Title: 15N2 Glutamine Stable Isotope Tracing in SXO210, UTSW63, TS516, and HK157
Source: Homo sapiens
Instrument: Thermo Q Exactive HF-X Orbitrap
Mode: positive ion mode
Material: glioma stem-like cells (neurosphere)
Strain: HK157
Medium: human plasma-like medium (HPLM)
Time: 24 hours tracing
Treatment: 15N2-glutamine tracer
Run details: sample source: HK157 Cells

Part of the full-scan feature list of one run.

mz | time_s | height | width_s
122.106 | 455 | 1.6e5 | 9
422.958 | 455 | 7.8e4 | 5
253.043 | 455 | 7.3e4 | 6
221.987 | 455 | 6.1e4 | 6
84.081 | 455 | 5.8e4 | 9
307.025 | 457 | 1.7e5 | 8
329.007 | 457 | 1.0e5 | 5
216.014 | 458 | 1.9e5 | 5
215.124 | 458 | 1.7e5 | 6
200.040 | 459 | 2.1e5 | 6
322.999 | 460 | 2.0e5 | 8
269.127 | 460 | 1.6e5 | 5
88.050 | 460 | 1.5e5 | 6
157.073 | 460 | 1.4e5 | 5
90.071 | 460 | 1.3e5 | 5
349.117 | 460 | 1.2e5 | 10
90.053 | 460 | 1.2e5 | 7
304.741 | 460 | 1.1e5 | 5
198.861 | 460 | 8.0e4 | 5
118.108 | 460 | 6.1e4 | 8
187.126 | 460 | 6.1e4 | 9
153.990 | 460 | 5.9e4 | 6
148.003 | 461 | 3.1e5 | 3
180.086 | 461 | 3.0e5 | 8
205.081 | 461 | 2.6e5 | 9
121.068 | 461 | 2.4e5 | 10
114.894 | 461 | 2.4e5 | 7
93.044 | 461 | 1.6e5 | 8
146.092 | 461 | 1.5e5 | 10
288.767 | 461 | 1.3e5 | 3
123.078 | 461 | 1.3e5 | 8
214.835 | 461 | 1.3e5 | 6
212.838 | 461 | 1.1e5 | 5
170.854 | 461 | 1.1e5 | 5
230.809 | 461 | 5.0e4 | 5
90.050 | 461 | 4.8e4 | 5
405.208 | 461 | 4.3e4 | 7
87.044 | 461 | 4.1e4 | 5
207.017 | 461 | 3.8e4 | 7
717.057 | 462 | 2.4e5 | 6
